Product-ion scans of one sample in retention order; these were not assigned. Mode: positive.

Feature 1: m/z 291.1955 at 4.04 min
135.081 100
119.086 81
95.086 80
81.070 79
107.086 56
147.081 52
93.070 51
145.101 49
109.065 48
69.071 47
121.101 45
79.055 44
105.070 43
245.226 42
131.086 39
133.101 39
161.132 37
55.055 33
147.117 33
57.034 31
161.096 31
67.055 30

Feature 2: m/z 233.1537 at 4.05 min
189.127 100
187.148 31
205.159 23
145.101 16
233.154 15
159.117 15
215.143 14
83.050 10
191.143 10
121.101 10
121.065 9
149.096 9
190.131 9
161.132 7
133.101 7
173.133 7
135.081 6
147.117 6
174.104 6
172.125 6
175.112 5
107.086 5

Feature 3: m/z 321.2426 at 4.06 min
95.086 100
107.086 48
81.070 38
69.071 37
119.086 37
105.070 35
121.101 31
109.102 30
173.133 30
93.070 29
145.101 29
133.101 28
147.117 28
131.086 27
159.117 24
257.227 22
149.133 19
57.071 17
163.148 17
161.133 17
67.055 16
135.117 15

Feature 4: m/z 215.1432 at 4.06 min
215.143 100
187.148 70
145.101 50
187.112 44
186.104 40
159.117 36
172.125 27
200.120 23
173.096 22
197.133 21
173.132 11
182.109 11
157.101 9
171.117 9
159.081 9
119.086 8
155.085 7
158.109 7
188.152 7
169.101 7
131.086 7
133.101 6

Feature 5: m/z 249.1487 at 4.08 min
249.149 100
213.128 12
231.138 3
189.127 2
234.126 1
203.144 1
214.131 1
185.133 1
198.104 1
218.130 1
216.115 1
161.096 1
203.107 1

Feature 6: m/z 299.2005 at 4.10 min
163.075 100
203.107 72
123.117 43
299.200 42
215.107 35
213.127 29
229.122 27
189.091 25
135.081 19
95.086 14
69.070 13
211.112 13
243.139 12
109.101 12
81.070 12
177.091 11
201.091 10
217.123 10
97.101 9
281.190 8
187.112 8
55.055 8

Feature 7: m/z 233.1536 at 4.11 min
189.127 100
187.148 55
145.101 45
215.143 31
159.117 26
205.159 21
233.154 20
119.086 14
131.085 13
191.143 13
95.086 12
173.132 12
121.065 11
83.050 11
173.096 11
190.131 10
133.101 9
161.132 9
149.096 9
93.070 9
187.113 8
172.124 8

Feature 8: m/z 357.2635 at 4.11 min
95.086 100
81.070 33
107.086 30
133.101 25
119.086 24
105.070 24
109.101 21
201.164 21
173.132 21
257.226 21
159.117 20
121.101 19
147.117 18
161.132 18
69.071 17
93.070 16
145.101 16
245.226 16
163.148 16
149.133 15
231.211 15
175.148 15

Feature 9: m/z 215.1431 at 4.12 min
145.101 100
187.148 67
215.143 52
159.117 39
173.096 31
131.086 31
119.086 26
93.070 20
107.086 20
172.125 20
186.104 18
159.081 14
105.070 13
133.101 13
81.071 13
95.086 13
157.101 12
197.133 11
158.109 11
117.070 11
200.120 11
187.113 10

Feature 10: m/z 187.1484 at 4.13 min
145.101 100
187.148 97
159.117 36
131.086 30
119.086 22
172.124 17
81.070 12
158.109 11
105.070 11
117.070 9
157.101 8
93.070 8
107.086 7
55.935 7
146.105 7
133.101 7
163.941 6
128.951 6
105.935 6
143.086 6
95.086 5
88.022 4

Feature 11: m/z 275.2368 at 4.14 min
95.086 100
81.070 85
105.070 81
119.086 73
275.237 67
145.101 64
133.101 61
107.086 60
257.226 57
147.117 55
69.070 49
159.117 48
109.102 48
131.086 47
121.101 47
201.164 46
217.195 45
93.070 42
161.132 42
173.132 35
231.211 31
135.117 30

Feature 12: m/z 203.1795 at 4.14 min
203.180 100
95.086 53
147.117 42
109.102 33
107.086 31
133.101 22
121.101 20
81.070 18
161.133 18
119.086 17
105.070 17
93.070 13
175.148 12
123.117 8
84.960 7
69.071 6
67.055 5
91.054 4
148.120 3
175.112 3
135.117 3
96.089 2

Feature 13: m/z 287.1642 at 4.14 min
287.164 100
175.075 55
159.080 45
215.143 37
189.091 36
187.075 22
69.071 18
149.060 17
135.044 17
173.096 16
226.216 14
83.086 13
147.081 12
161.060 12
201.091 12
199.075 10
205.086 9
229.122 8
187.112 8
57.071 8
203.107 8
145.065 8

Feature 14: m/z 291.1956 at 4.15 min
95.086 100
119.086 98
81.070 87
69.071 78
107.086 73
245.226 73
121.101 65
93.070 62
133.101 61
161.132 58
105.070 54
83.086 52
147.080 48
147.117 46
67.055 40
161.096 40
189.164 39
145.101 38
175.148 38
79.055 36
165.091 36
55.055 35

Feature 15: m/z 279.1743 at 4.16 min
211.112 100
223.112 82
261.164 69
237.127 47
221.132 42
235.148 39
195.117 39
279.174 38
219.117 29
246.140 26
221.097 24
236.120 18
218.109 18
149.023 15
237.163 15
231.117 14
251.143 13
81.070 11
262.167 10
193.101 10
220.124 9
209.132 9

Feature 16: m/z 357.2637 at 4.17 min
95.086 100
81.070 46
107.086 31
145.102 30
133.101 29
173.133 29
159.117 29
57.071 28
257.227 26
119.086 26
105.070 26
109.102 24
175.148 24
147.117 22
121.101 22
191.143 21
93.070 21
69.070 19
149.132 18
161.133 18
245.226 18
131.086 18

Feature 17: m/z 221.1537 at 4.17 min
107.086 100
93.070 99
81.070 49
161.133 48
221.154 43
95.086 38
79.055 36
105.070 36
119.086 36
95.050 29
203.179 25
121.101 21
185.133 20
91.055 19
133.101 18
147.117 16
69.070 15
109.101 14
175.148 14
203.143 13
55.055 12
143.086 12

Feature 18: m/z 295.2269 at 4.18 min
95.086 100
81.070 35
147.117 25
137.133 21
123.081 19
231.211 12
69.070 11
107.086 9
105.070 9
277.216 8
155.143 7
119.086 7
165.127 6
163.148 6
67.055 6
93.070 6
175.148 5
149.096 5
121.101 5
123.117 4
259.205 4
96.089 4

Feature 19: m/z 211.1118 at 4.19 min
211.112 100
196.088 24
181.065 8
183.116 4
168.093 4
193.102 4
197.091 2
155.085 2
195.080 2
167.086 1
178.078 1
169.100 1
183.081 1
81.071 1
188.925 1
187.916 1

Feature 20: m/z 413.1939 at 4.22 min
147.044 100
159.042 79
65.098 12
160.045 10
139.073 7
119.049 6
95.086 3
148.048 3
245.115 3
93.070 3
159.117 3
81.070 2
65.096 2
107.086 2
217.082 2

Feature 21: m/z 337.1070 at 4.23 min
135.044 100
185.060 53
289.086 46
277.086 39
261.091 35
215.070 32
187.075 29
249.091 23
231.080 20
157.065 16
197.060 14
219.080 14
129.070 13
203.086 13
149.023 12
247.075 10
319.098 10
259.075 10
262.062 8
149.060 7
267.064 7
85.065 7

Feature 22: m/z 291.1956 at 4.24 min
135.081 100
109.065 30
93.070 25
79.055 24
81.070 24
107.086 23
145.101 23
57.034 23
91.055 22
105.070 22
131.086 22
95.086 18
67.055 18
117.070 18
161.096 18
149.096 18
119.086 17
217.159 16
143.086 15
121.101 15
133.101 14
55.055 14

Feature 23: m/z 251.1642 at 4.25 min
191.143 100
187.148 22
173.133 18
233.153 15
251.164 14
205.159 14
135.080 10
163.148 9
192.146 8
189.127 8
121.101 7
95.086 6
135.117 5
107.086 5
147.117 4
133.101 4
145.101 4
119.086 3
149.096 3
161.132 3
93.070 3
215.143 3

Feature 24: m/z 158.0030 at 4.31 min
106.992 100
125.003 95
97.008 30
128.951 21
115.964 20
78.998 19
55.935 16
117.960 12
135.946 10
74.938 7
146.961 6
102.092 5
90.948 4
153.956 4
76.934 4
133.975 3
107.951 3
72.938 3
88.969 3
92.949 2
158.003 2

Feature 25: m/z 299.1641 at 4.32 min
213.091 100
299.164 12
213.127 10
241.123 8
99.081 8
214.094 7
239.143 5
225.091 5
197.096 4
183.081 4
215.106 4
255.138 3
171.081 3
281.154 3
257.154 3
211.112 2
199.111 2
95.086 2

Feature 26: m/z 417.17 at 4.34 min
417.165 100
381.188 11
267.119 3
95.011 1
382.192 1
167.071 1
223.094 1
387.157 1
95.086 1

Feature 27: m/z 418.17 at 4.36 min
418.168 100
381.188 32
382.192 9
267.121 9
95.011 5
223.094 3
387.154 3
167.071 2
165.088 1
81.070 1

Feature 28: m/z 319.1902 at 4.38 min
319.190 100
149.060 39
163.075 7
147.080 2
301.180 2
107.049 2
150.063 2
159.080 2
161.096 1
121.101 1
139.112 1
145.065 1
241.159 1
203.107 1
262.144 1
199.111 1
133.065 1
185.096 1
215.144 1
95.086 1
133.101 1

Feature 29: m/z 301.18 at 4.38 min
301.180 100
149.060 44
203.107 44
189.091 35
215.143 34
201.091 25
175.075 25
240.232 20
215.108 17
159.080 17
217.123 14
283.169 14
213.092 11
69.070 11
213.127 10
83.086 10
219.102 10
81.070 9
85.065 9
95.086 9
259.169 8
171.080 8

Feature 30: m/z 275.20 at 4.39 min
147.117 100
275.200 94
133.101 81
105.070 72
119.086 70
95.086 39
81.070 39
107.086 37
145.101 35
91.055 34
159.117 32
69.071 30
93.070 29
131.086 28
257.190 24
121.101 24
67.055 23
109.102 22
79.055 22
161.133 20
55.055 19
173.132 19

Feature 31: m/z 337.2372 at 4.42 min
95.086 100
119.086 39
273.221 33
147.117 30
69.071 30
145.101 29
105.070 27
131.086 24
189.127 23
81.070 22
133.101 21
159.117 20
107.086 18
147.080 18
231.210 17
255.210 17
109.101 16
199.148 16
171.117 15
93.070 15
161.132 15
121.101 14

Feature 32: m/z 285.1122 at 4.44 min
205.050 100
285.112 59
229.050 34
201.055 8
93.070 7
206.053 7
193.050 6
243.065 6
219.065 5
81.071 4
240.232 3
230.054 3
190.026 2
189.055 2
263.096 2
231.065 2
91.055 2

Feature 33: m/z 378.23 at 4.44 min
378.234 100
243.081 7
95.086 7
133.101 6
311.143 6
81.070 6
105.071 6
83.061 5
207.059 5
107.086 5
119.086 5
109.102 4
147.044 4
187.055 4
188.086 4
225.070 4
69.034 3
314.698 3
62.926 3
301.167 3
174.171 3
69.070 3

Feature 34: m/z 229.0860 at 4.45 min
229.086 100
175.039 45
187.039 35
159.044 18
201.055 12
187.075 10
173.060 4
211.075 3
188.042 3
201.091 3
176.042 3
189.055 2
214.062 2
160.047 2
67.055 1
202.058 1
145.101 1
183.081 1
163.039 1
155.086 1
131.049 1
95.086 1

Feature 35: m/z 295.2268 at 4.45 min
95.086 100
81.070 34
147.117 25
137.133 19
123.081 18
69.071 12
211.112 10
231.211 10
105.070 9
277.216 9
107.086 7
67.055 7
119.086 7
165.127 6
155.143 6
93.070 6
121.101 6
149.096 6
163.148 5
175.148 5
161.133 4
133.101 4

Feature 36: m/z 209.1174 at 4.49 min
194.094 100
178.099 86
181.086 47
193.086 46
209.117 39
179.070 24
162.068 21
177.091 21
121.065 18
151.075 18
166.062 15
163.075 12
135.081 9
179.103 9
165.091 8
195.097 8
133.065 8
149.096 8
105.070 8
147.080 8
168.078 8
146.073 7

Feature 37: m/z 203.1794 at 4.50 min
147.117 100
203.179 93
119.086 49
133.101 44
95.086 44
109.102 42
105.070 39
107.086 25
161.133 25
81.070 22
121.101 21
84.960 13
175.148 12
69.070 12
93.070 11
123.117 11
91.055 9
157.024 9
67.055 9
166.030 8
161.096 8
145.101 7

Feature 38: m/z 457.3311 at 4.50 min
145.101 100
85.065 95
133.101 74
161.133 73
119.086 71
147.117 68
121.101 64
159.117 61
203.143 50
185.132 49
175.148 47
109.101 46
107.086 45
95.086 42
173.132 42
135.117 40
247.169 39
187.149 38
149.133 37
231.174 37
217.158 32
189.127 29

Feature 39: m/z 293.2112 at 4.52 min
151.112 100
71.086 68
177.127 55
93.070 50
163.112 50
107.049 49
95.050 41
95.086 39
81.070 37
69.071 36
99.081 35
161.096 35
133.101 34
67.055 32
263.023 31
79.055 30
55.055 29
83.086 27
107.086 27
91.055 23
159.117 23
105.070 21

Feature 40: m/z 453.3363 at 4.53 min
201.164 100
189.164 88
95.086 70
119.086 67
107.086 65
187.148 62
159.117 60
133.101 57
121.101 55
109.101 55
145.101 50
215.179 49
175.148 41
161.133 38
213.164 38
105.070 38
81.070 37
135.117 35
173.133 33
147.117 31
93.070 29
203.180 29

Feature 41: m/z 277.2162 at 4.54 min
93.070 100
121.101 81
107.086 79
135.117 73
81.070 63
95.086 62
79.055 51
67.055 44
149.132 35
69.070 32
277.217 32
133.101 29
109.101 29
119.086 24
105.070 24
83.086 23
147.117 22
91.055 21
55.055 20
71.050 17
131.085 13
163.148 12

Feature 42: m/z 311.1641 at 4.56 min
225.091 100
197.096 29
169.101 15
209.117 8
209.096 8
226.094 7
98.097 6
95.086 5
265.180 4
223.113 4
239.106 3
81.070 3
233.095 2
237.112 2
198.100 2
57.070 2
275.143 2
105.070 2
71.050 2
311.164 2

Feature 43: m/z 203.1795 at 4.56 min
203.179 100
119.086 86
95.086 85
147.117 65
109.101 64
161.132 54
133.101 49
175.148 45
107.086 33
105.070 31
81.070 22
84.960 21
121.101 20
123.117 15
93.070 11
69.070 11
67.055 9
161.096 7
83.086 7
120.089 5
135.117 5
145.101 5

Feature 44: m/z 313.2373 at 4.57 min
95.086 100
67.055 21
81.070 19
113.096 18
69.071 17
93.070 15
121.101 13
83.086 12
109.101 12
147.117 10
135.117 10
107.086 10
57.070 9
226.095 8
133.101 8
218.868 8
71.086 7
277.216 4
79.055 4
57.034 4
125.096 4
227.106 4

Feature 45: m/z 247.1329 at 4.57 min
201.127 100
125.060 76
173.132 62
107.086 41
247.132 39
161.096 35
229.122 31
93.070 25
95.086 24
133.101 20
135.080 20
203.143 18
119.086 18
97.065 17
81.070 16
185.133 16
153.055 15
131.085 15
159.117 15
145.101 13
186.105 13
170.109 12

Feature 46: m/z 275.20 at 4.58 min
133.101 100
275.200 92
105.070 79
147.117 75
119.086 68
95.086 45
81.070 44
107.086 44
91.055 38
93.070 37
145.101 33
159.117 29
69.070 26
161.133 25
67.055 24
121.101 24
79.055 23
131.086 22
109.102 21
173.133 19
83.086 18
257.190 17

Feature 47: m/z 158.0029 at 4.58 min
106.992 100
125.003 98
97.008 29
115.964 24
78.998 19
128.951 18
55.935 14
117.960 14
74.938 9
135.945 9
146.961 5
76.934 5
102.092 4
90.948 4
133.975 3
153.956 3
72.938 3
92.948 2
107.951 2
158.003 2
130.008 2
64.003 2

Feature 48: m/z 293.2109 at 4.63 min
95.086 100
111.081 89
81.070 72
55.019 60
93.070 57
119.086 55
67.055 55
107.086 49
109.101 47
55.055 46
137.096 45
79.055 37
133.101 33
95.049 32
69.070 32
91.055 31
163.111 31
83.086 30
109.065 30
105.070 29
147.117 29
149.096 29

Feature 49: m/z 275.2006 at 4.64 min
133.101 100
275.200 93
105.070 81
147.117 81
119.086 76
81.070 47
91.055 45
107.086 37
95.086 34
93.070 34
159.117 32
145.101 31
67.055 27
131.086 27
55.055 25
69.070 23
121.101 22
79.055 22
161.133 21
149.096 21
109.102 20
83.086 20

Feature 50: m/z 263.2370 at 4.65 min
95.086 100
81.070 89
109.101 58
67.055 55
245.226 49
119.086 34
133.101 34
107.086 30
121.101 27
161.132 27
147.117 26
69.070 24
93.070 24
263.237 23
123.117 23
57.071 22
105.070 21
189.164 19
175.148 19
83.086 18
135.117 17
55.055 16

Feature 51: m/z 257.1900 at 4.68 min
121.101 100
257.190 99
145.101 88
199.148 70
157.101 68
173.133 56
131.085 56
159.117 55
171.117 52
95.086 50
197.132 44
239.179 41
81.070 39
183.117 39
119.086 34
143.086 33
93.070 31
109.101 28
169.102 28
117.070 25
234.952 25
133.102 24

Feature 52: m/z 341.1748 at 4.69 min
137.060 100
151.075 95
177.091 78
133.065 61
326.151 20
163.075 19
165.091 17
147.080 15
121.065 13
136.052 11
131.049 11
189.091 8
105.070 7
146.073 6
278.130 6
150.067 6
145.065 5
191.107 5
178.094 4
138.063 4
203.107 4
162.067 4

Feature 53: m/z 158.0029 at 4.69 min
106.992 100
125.003 99
97.008 31
115.964 23
78.998 19
128.951 17
117.960 14
55.935 14
74.938 9
135.945 8
76.934 5
133.975 4
146.961 4
102.092 4
90.948 3
92.948 3
153.956 3
107.951 3
135.970 2
72.938 2
158.003 2
114.972 2

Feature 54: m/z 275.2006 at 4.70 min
133.101 100
105.070 79
275.201 77
119.086 74
147.117 64
81.070 44
91.055 39
107.086 36
145.101 36
95.086 34
93.070 32
159.117 32
67.055 31
69.071 30
109.101 28
55.055 27
121.101 27
149.096 25
131.086 24
161.132 20
257.190 17
79.055 16

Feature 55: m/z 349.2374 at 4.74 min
231.210 100
105.070 60
243.210 51
159.117 43
69.071 41
95.086 39
271.205 37
145.101 34
81.070 34
107.086 29
119.086 28
173.132 28
131.085 27
93.070 25
147.117 24
133.101 19
159.080 19
259.205 19
149.132 18
121.101 18
177.091 18
187.148 17

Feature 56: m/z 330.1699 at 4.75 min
163.075 100
107.049 82
133.065 62
95.086 14
93.070 14
227.107 13
69.070 13
119.086 12
105.070 8
145.101 8
57.034 8
81.071 7
121.101 7
133.101 6
135.117 6
159.117 6
107.086 6
131.086 6
145.065 5
121.065 5
67.055 5
201.128 5

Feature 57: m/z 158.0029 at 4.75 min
106.992 100
125.003 98
97.008 31
115.964 29
78.998 19
128.951 18
117.960 15
55.935 13
74.938 11
135.945 9
76.933 5
146.961 5
102.092 4
133.975 4
153.956 3
90.948 3
92.948 3
72.938 3
158.003 2
107.951 2
130.008 2
135.970 2

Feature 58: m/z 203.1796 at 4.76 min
203.179 100
147.117 79
95.086 63
133.101 43
109.101 39
119.086 36
107.086 33
105.070 29
161.132 28
84.960 27
121.101 26
81.070 25
93.070 15
175.148 11
69.071 9
123.117 9
180.984 8
135.117 7
67.055 6
145.101 6
55.055 6
91.055 6

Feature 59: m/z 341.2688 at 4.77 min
95.086 100
81.070 95
233.226 91
259.242 76
109.101 72
277.252 67
107.086 59
121.101 50
203.179 48
69.070 42
123.117 41
177.164 40
133.101 39
147.117 39
105.070 38
149.132 37
175.148 36
163.148 35
119.086 33
135.117 32
93.070 28
161.133 27

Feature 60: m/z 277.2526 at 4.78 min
95.086 100
81.070 92
107.086 54
109.101 53
121.101 40
69.070 35
93.070 34
105.070 32
277.252 29
133.101 28
119.086 28
233.226 26
177.164 26
135.117 26
149.132 24
147.117 24
123.117 21
83.086 19
163.148 18
259.242 18
175.148 17
235.111 17

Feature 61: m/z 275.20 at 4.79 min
133.101 100
119.086 89
275.201 89
147.117 80
105.070 78
95.086 68
109.102 61
81.070 55
159.117 54
107.086 51
217.159 44
173.133 43
91.055 43
93.070 42
145.101 41
131.086 41
69.070 40
149.096 40
121.102 39
199.148 38
161.133 36
83.050 34

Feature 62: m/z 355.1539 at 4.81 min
135.044 100
133.065 34
161.060 28
131.049 21
173.060 16
187.075 12
149.060 9
186.067 7
174.063 6
145.065 4
105.070 4
136.048 4
121.065 4
323.127 3
308.104 3
235.112 3
263.106 3

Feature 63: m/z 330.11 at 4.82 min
330.105 100
313.070 70
314.077 58
285.075 17
315.081 14
286.079 5
268.073 4
284.068 3
300.062 2
299.055 2

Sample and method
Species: Euphorbiaceae
MS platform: Q-Exactive Plus
Preparation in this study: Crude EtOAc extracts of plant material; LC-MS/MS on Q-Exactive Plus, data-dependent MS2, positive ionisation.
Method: Q-Exactive Plus, ddMS2, positive mode
Extract: ethyl acetate
Setting: New Caledonia
Material: plant crude extract
Dataset: New Caledonian Euphorbiaceae part2
Accession: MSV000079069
